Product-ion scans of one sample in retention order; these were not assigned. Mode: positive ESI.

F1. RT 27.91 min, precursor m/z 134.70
| m/z | rel. int. |
|---|---|
| 50.972 | 34 |
| 55.934 | 10 |
| 57.934 | 12 |
| 58.988 | 100 |
| 62.990 | 88 |
| 72.937 | 22 |
| 74.978 | 38 |
| 75.980 | 12 |
| 78.012 | 13 |
| 81.990 | 20 |
| 82.991 | 53 |
| 84.958 | 10 |
| 85.962 | 12 |
| 86.955 | 10 |

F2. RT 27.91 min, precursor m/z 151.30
| m/z | rel. int. |
|---|---|
| 55.933 | 16 |
| 57.934 | 42 |
| 59.930 | 21 |
| 61.010 | 9 |
| 61.926 | 8 |
| 62.989 | 19 |
| 71.928 | 8 |
| 72.937 | 100 |
| 74.933 | 16 |
| 87.905 | 18 |
| 102.929 | 25 |
| 120.922 | 9 |
| 130.949 | 9 |
| 135.029 | 8 |

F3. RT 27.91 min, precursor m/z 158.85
| m/z | rel. int. |
|---|---|
| 56.964 | 8 |
| 57.934 | 13 |
| 58.065 | 8 |
| 59.929 | 5 |
| 61.010 | 15 |
| 62.017 | 7 |
| 62.990 | 8 |
| 63.997 | 59 |
| 79.021 | 100 |
| 81.015 | 4 |
| 100.074 | 5 |
| 119.918 | 17 |
| 120.925 | 11 |
| 135.947 | 5 |

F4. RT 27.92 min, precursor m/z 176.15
| m/z | rel. int. |
|---|---|
| 55.934 | 11 |
| 56.941 | 13 |
| 57.934 | 14 |
| 58.987 | 9 |
| 70.064 | 9 |
| 72.935 | 17 |
| 79.020 | 31 |
| 101.002 | 100 |
| 101.920 | 15 |
| 101.996 | 8 |
| 102.927 | 14 |
| 118.923 | 7 |
| 132.936 | 9 |
| 134.954 | 51 |

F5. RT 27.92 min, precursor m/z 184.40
| m/z | rel. int. |
|---|---|
| 56.049 | 6 |
| 79.021 | 17 |
| 84.958 | 9 |
| 100.074 | 6 |
| 100.990 | 7 |
| 102.912 | 6 |
| 102.968 | 15 |
| 103.940 | 7 |
| 108.027 | 13 |
| 119.000 | 14 |
| 130.952 | 22 |
| 174.005 | 100 |
| 175.006 | 13 |
| 181.951 | 7 |

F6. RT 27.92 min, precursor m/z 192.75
| m/z | rel. int. |
|---|---|
| 56.049 | 11 |
| 61.010 | 6 |
| 70.065 | 23 |
| 72.937 | 6 |
| 79.021 | 6 |
| 100.075 | 100 |
| 114.090 | 28 |
| 118.922 | 7 |
| 119.917 | 8 |
| 152.035 | 11 |
| 174.005 | 9 |
| 175.005 | 7 |
| 176.002 | 12 |
| 189.982 | 21 |

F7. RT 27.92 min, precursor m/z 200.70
| m/z | rel. int. |
|---|---|
| 57.934 | 66 |
| 70.064 | 22 |
| 72.936 | 30 |
| 79.020 | 47 |
| 100.074 | 90 |
| 101.078 | 52 |
| 119.916 | 53 |
| 120.922 | 59 |
| 122.918 | 23 |
| 135.946 | 100 |
| 137.943 | 39 |
| 163.952 | 49 |
| 197.065 | 81 |
| 198.057 | 67 |

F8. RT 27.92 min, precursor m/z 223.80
| m/z | rel. int. |
|---|---|
| 61.009 | 12 |
| 62.018 | 13 |
| 79.021 | 15 |
| 100.074 | 26 |
| 103.005 | 85 |
| 105.002 | 11 |
| 127.967 | 46 |
| 128.944 | 16 |
| 130.960 | 21 |
| 134.954 | 10 |
| 142.990 | 100 |
| 146.993 | 47 |
| 196.060 | 47 |
| 205.958 | 12 |

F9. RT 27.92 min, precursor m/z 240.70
| m/z | rel. int. |
|---|---|
| 58.065 | 22 |
| 81.069 | 8 |
| 123.116 | 8 |
| 124.111 | 8 |
| 136.051 | 40 |
| 138.048 | 14 |
| 142.121 | 100 |
| 143.124 | 9 |
| 148.961 | 33 |
| 163.984 | 45 |
| 165.982 | 7 |
| 196.061 | 15 |
| 218.030 | 20 |
| 236.139 | 8 |

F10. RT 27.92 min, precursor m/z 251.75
| m/z | rel. int. |
|---|---|
| 100.074 | 19 |
| 119.916 | 33 |
| 134.944 | 39 |
| 153.891 | 58 |
| 155.890 | 39 |
| 168.915 | 78 |
| 170.914 | 98 |
| 172.911 | 51 |
| 174.005 | 34 |
| 196.062 | 100 |
| 218.030 | 90 |
| 219.032 | 18 |
| 220.028 | 19 |
| 234.008 | 51 |

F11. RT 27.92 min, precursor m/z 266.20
| m/z | rel. int. |
|---|---|
| 72.080 | 15 |
| 100.075 | 21 |
| 101.949 | 37 |
| 118.922 | 32 |
| 133.946 | 39 |
| 134.940 | 21 |
| 179.960 | 21 |
| 195.946 | 17 |
| 196.062 | 100 |
| 196.975 | 15 |
| 249.978 | 38 |
| 251.979 | 34 |
| 252.230 | 52 |
| 253.977 | 14 |

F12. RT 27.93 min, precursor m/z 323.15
| m/z | rel. int. |
|---|---|
| 100.074 | 9 |
| 152.942 | 21 |
| 163.984 | 36 |
| 170.915 | 19 |
| 172.911 | 13 |
| 179.961 | 24 |
| 196.061 | 100 |
| 218.030 | 29 |
| 234.008 | 36 |
| 241.996 | 12 |
| 249.979 | 28 |
| 251.979 | 34 |
| 253.974 | 15 |
| 296.044 | 11 |

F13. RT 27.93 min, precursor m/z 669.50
| m/z | rel. int. |
|---|---|
| 196.062 | 100 |
| 218.039 | 22 |
| 234.015 | 36 |
| 251.980 | 8 |
| 391.115 | 12 |
| 413.085 | 51 |
| 414.086 | 14 |
| 415.082 | 12 |
| 429.062 | 31 |
| 445.031 | 17 |
| 447.033 | 18 |
| 449.031 | 8 |
| 608.137 | 12 |
| 624.116 | 12 |

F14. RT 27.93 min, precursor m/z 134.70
| m/z | rel. int. |
|---|---|
| 50.972 | 34 |
| 57.935 | 12 |
| 58.988 | 100 |
| 61.011 | 10 |
| 62.990 | 84 |
| 72.937 | 25 |
| 73.974 | 11 |
| 74.978 | 35 |
| 75.980 | 11 |
| 78.013 | 10 |
| 81.990 | 23 |
| 82.991 | 49 |
| 84.958 | 11 |
| 101.997 | 10 |

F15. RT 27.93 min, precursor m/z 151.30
| m/z | rel. int. |
|---|---|
| 55.934 | 16 |
| 57.934 | 45 |
| 59.930 | 26 |
| 61.010 | 11 |
| 62.989 | 17 |
| 71.928 | 10 |
| 72.937 | 100 |
| 74.934 | 16 |
| 87.907 | 16 |
| 102.929 | 23 |
| 116.908 | 17 |
| 120.922 | 10 |
| 122.917 | 10 |
| 132.944 | 9 |

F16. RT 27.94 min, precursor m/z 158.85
| m/z | rel. int. |
|---|---|
| 56.964 | 8 |
| 57.934 | 13 |
| 58.065 | 8 |
| 59.929 | 5 |
| 61.010 | 16 |
| 62.018 | 6 |
| 62.988 | 9 |
| 63.997 | 60 |
| 79.021 | 100 |
| 81.016 | 4 |
| 100.072 | 5 |
| 119.917 | 21 |
| 120.924 | 13 |
| 135.948 | 7 |

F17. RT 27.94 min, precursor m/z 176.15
| m/z | rel. int. |
|---|---|
| 55.934 | 17 |
| 56.941 | 13 |
| 57.935 | 19 |
| 58.987 | 10 |
| 61.011 | 8 |
| 72.937 | 18 |
| 79.020 | 41 |
| 101.002 | 100 |
| 101.920 | 17 |
| 101.998 | 10 |
| 102.927 | 18 |
| 132.939 | 10 |
| 134.954 | 62 |
| 135.950 | 8 |

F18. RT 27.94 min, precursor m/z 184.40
| m/z | rel. int. |
|---|---|
| 56.050 | 6 |
| 79.020 | 19 |
| 84.958 | 9 |
| 100.990 | 7 |
| 102.914 | 5 |
| 102.968 | 13 |
| 103.940 | 7 |
| 108.029 | 12 |
| 119.000 | 15 |
| 130.950 | 21 |
| 174.005 | 100 |
| 175.006 | 10 |
| 179.001 | 6 |
| 181.953 | 6 |

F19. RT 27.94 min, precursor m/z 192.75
| m/z | rel. int. |
|---|---|
| 56.050 | 12 |
| 70.065 | 21 |
| 79.020 | 8 |
| 87.068 | 7 |
| 100.075 | 100 |
| 108.011 | 8 |
| 114.090 | 30 |
| 118.924 | 10 |
| 119.917 | 9 |
| 152.036 | 11 |
| 174.005 | 9 |
| 175.005 | 9 |
| 176.002 | 11 |
| 189.982 | 20 |

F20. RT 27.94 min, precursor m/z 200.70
| m/z | rel. int. |
|---|---|
| 56.049 | 24 |
| 57.934 | 57 |
| 70.065 | 22 |
| 79.020 | 42 |
| 100.074 | 81 |
| 101.077 | 49 |
| 119.917 | 52 |
| 120.922 | 64 |
| 122.919 | 22 |
| 135.946 | 93 |
| 137.942 | 44 |
| 163.952 | 31 |
| 197.064 | 100 |
| 198.057 | 78 |

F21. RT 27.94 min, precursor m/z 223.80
| m/z | rel. int. |
|---|---|
| 61.010 | 10 |
| 62.018 | 13 |
| 79.021 | 15 |
| 100.074 | 22 |
| 103.005 | 90 |
| 104.007 | 11 |
| 105.000 | 11 |
| 126.959 | 16 |
| 127.967 | 44 |
| 128.945 | 18 |
| 130.961 | 17 |
| 142.990 | 100 |
| 146.995 | 52 |
| 196.063 | 44 |

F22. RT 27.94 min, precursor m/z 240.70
| m/z | rel. int. |
|---|---|
| 58.065 | 25 |
| 81.069 | 8 |
| 123.115 | 10 |
| 124.111 | 8 |
| 136.051 | 38 |
| 138.048 | 12 |
| 142.122 | 100 |
| 143.124 | 9 |
| 148.961 | 46 |
| 163.984 | 57 |
| 164.986 | 10 |
| 165.982 | 11 |
| 196.062 | 22 |
| 218.030 | 27 |

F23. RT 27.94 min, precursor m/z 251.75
| m/z | rel. int. |
|---|---|
| 100.074 | 21 |
| 119.916 | 32 |
| 134.942 | 42 |
| 153.891 | 57 |
| 155.890 | 37 |
| 168.915 | 74 |
| 170.914 | 99 |
| 172.911 | 53 |
| 174.004 | 33 |
| 196.062 | 100 |
| 218.031 | 91 |
| 219.033 | 23 |
| 220.028 | 19 |
| 234.008 | 51 |

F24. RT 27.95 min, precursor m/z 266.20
| m/z | rel. int. |
|---|---|
| 72.080 | 29 |
| 100.074 | 14 |
| 101.949 | 26 |
| 118.923 | 22 |
| 133.946 | 28 |
| 134.939 | 12 |
| 179.961 | 13 |
| 195.945 | 12 |
| 196.062 | 69 |
| 196.975 | 10 |
| 249.978 | 27 |
| 251.980 | 21 |
| 252.229 | 100 |
| 253.233 | 18 |

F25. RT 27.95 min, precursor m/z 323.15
| m/z | rel. int. |
|---|---|
| 100.075 | 11 |
| 114.090 | 9 |
| 152.943 | 23 |
| 163.984 | 37 |
| 170.915 | 18 |
| 172.911 | 15 |
| 179.962 | 28 |
| 196.062 | 100 |
| 218.030 | 33 |
| 234.008 | 37 |
| 241.998 | 11 |
| 249.979 | 27 |
| 251.980 | 39 |
| 253.976 | 16 |

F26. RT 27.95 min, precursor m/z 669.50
| m/z | rel. int. |
|---|---|
| 196.062 | 100 |
| 218.039 | 23 |
| 234.015 | 37 |
| 251.980 | 8 |
| 391.114 | 12 |
| 413.085 | 54 |
| 414.085 | 13 |
| 415.082 | 12 |
| 429.063 | 30 |
| 445.033 | 17 |
| 447.032 | 18 |
| 449.031 | 8 |
| 608.136 | 13 |
| 624.116 | 12 |

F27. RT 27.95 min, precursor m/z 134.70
| m/z | rel. int. |
|---|---|
| 50.972 | 36 |
| 55.934 | 11 |
| 57.934 | 13 |
| 58.988 | 100 |
| 62.018 | 12 |
| 62.990 | 81 |
| 72.937 | 26 |
| 74.979 | 38 |
| 75.980 | 17 |
| 78.012 | 11 |
| 81.989 | 24 |
| 82.991 | 54 |
| 85.961 | 10 |
| 102.969 | 10 |

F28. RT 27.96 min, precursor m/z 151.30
| m/z | rel. int. |
|---|---|
| 55.934 | 17 |
| 57.934 | 44 |
| 59.929 | 23 |
| 61.010 | 9 |
| 61.926 | 11 |
| 62.989 | 18 |
| 71.928 | 10 |
| 72.937 | 100 |
| 74.935 | 13 |
| 87.905 | 17 |
| 102.928 | 25 |
| 116.908 | 11 |
| 117.913 | 9 |
| 120.924 | 11 |

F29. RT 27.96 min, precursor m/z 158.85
| m/z | rel. int. |
|---|---|
| 56.965 | 7 |
| 57.934 | 11 |
| 58.065 | 9 |
| 59.929 | 4 |
| 61.011 | 13 |
| 62.018 | 8 |
| 62.989 | 7 |
| 63.997 | 57 |
| 79.021 | 100 |
| 81.017 | 3 |
| 100.073 | 5 |
| 119.916 | 17 |
| 120.925 | 9 |
| 135.946 | 5 |

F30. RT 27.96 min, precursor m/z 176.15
| m/z | rel. int. |
|---|---|
| 55.934 | 14 |
| 56.942 | 15 |
| 57.934 | 17 |
| 58.987 | 11 |
| 72.935 | 17 |
| 79.021 | 45 |
| 101.003 | 100 |
| 101.920 | 14 |
| 102.929 | 15 |
| 118.924 | 8 |
| 119.917 | 8 |
| 132.939 | 8 |
| 134.954 | 71 |
| 135.948 | 9 |

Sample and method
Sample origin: Brachypodium distachyon
Acquired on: TripleTOF 6600
Preparation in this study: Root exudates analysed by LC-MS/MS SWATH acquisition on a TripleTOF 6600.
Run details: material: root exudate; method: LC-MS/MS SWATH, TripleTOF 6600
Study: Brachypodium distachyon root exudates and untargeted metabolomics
